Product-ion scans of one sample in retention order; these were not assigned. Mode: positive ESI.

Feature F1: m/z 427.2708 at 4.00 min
MZ            Rel. Int. [%]
===========================
109.063       21
117.095       20
125.076       31
165.091       38
165.134       21
172.133       22
175.142       19
209.139       21
240.197       26
308.162       20
379.278       21
425.240       23
425.288       38
427.269       100

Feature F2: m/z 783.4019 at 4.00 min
MZ            Rel. Int. [%]
===========================
165.079       8
234.034       8
238.934       8
379.167       8
395.214       7
408.299       8
457.283       17
619.317       7
620.339       7
621.349       17
622.352       11
737.010       8
763.463       7
783.408       100

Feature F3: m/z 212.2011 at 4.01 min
MZ            Rel. Int. [%]
===========================
119.088       12
134.103       15
143.000       14
175.159       11
193.156       12
196.125       13
212.203       100

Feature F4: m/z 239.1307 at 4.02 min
MZ            Rel. Int. [%]
===========================
93.071        6
95.084        7
105.033       13
146.098       4
151.150       6
163.074       100
164.076       4
164.086       5
181.084       5
192.220       4
232.005       9
239.131       9

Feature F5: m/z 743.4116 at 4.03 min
MZ            Rel. Int. [%]
===========================
130.084       28
136.075       26
162.070       31
167.078       30
225.099       29
253.228       29
258.126       27
297.129       40
350.070       29
383.266       35
401.158       28
401.290       100
516.194       26
598.301       27

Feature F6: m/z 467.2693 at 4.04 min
MZ            Rel. Int. [%]
===========================
114.092       12
139.050       18
145.051       14
209.119       11
211.203       11
233.113       11
283.139       12
291.178       11
334.247       12
432.243       11
448.278       11
449.272       41
465.276       37
467.273       100

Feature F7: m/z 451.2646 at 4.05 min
MZ            Rel. Int. [%]
===========================
176.142       56
179.110       65
186.128       67
211.091       58
215.086       63
217.076       52
245.140       65
253.081       53
255.015       57
265.167       65
284.186       62
328.202       69
329.186       60
406.319       100

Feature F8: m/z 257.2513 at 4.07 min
MZ            Rel. Int. [%]
===========================
89.062        14
105.037       16
163.073       31
164.078       7
182.971       15
201.189       22
212.207       28
213.200       17
227.128       15
239.128       17
255.199       18
257.250       100

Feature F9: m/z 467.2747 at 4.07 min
MZ            Rel. Int. [%]
===========================
110.071       6
139.108       7
177.127       6
183.102       5
190.116       6
193.114       6
209.165       8
211.130       7
251.121       10
359.152       7
449.272       6
450.275       10
465.250       11
467.270       100

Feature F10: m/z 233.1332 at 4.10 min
MZ            Rel. Int. [%]
===========================
117.070       12
149.073       13
155.088       6
186.116       14
197.115       6
233.136       100

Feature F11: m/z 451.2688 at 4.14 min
MZ            Rel. Int. [%]
===========================
150.059       27
155.069       23
187.070       23
191.143       22
239.122       28
261.170       28
277.209       22
294.213       28
386.274       22
417.746       27
429.253       23
432.284       34
449.252       68
451.272       100

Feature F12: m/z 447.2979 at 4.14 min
MZ            Rel. Int. [%]
===========================
93.062        25
132.097       25
175.146       21
227.156       25
261.105       39
280.169       22
293.214       46
296.249       25
307.152       24
339.229       28
375.980       27
445.115       27
445.275       100
445.312       26

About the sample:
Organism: Homo sapiens
MS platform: maXis
Preparation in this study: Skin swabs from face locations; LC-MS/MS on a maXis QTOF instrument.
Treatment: Colgate facial cleanser
Material: facial skin swab
Time: day 14, 0 hours after use
Dataset: Colgate facial cleanser longitudinal study Skin samples
Keywords: Facial cleanser, skin, temporal
MassIVE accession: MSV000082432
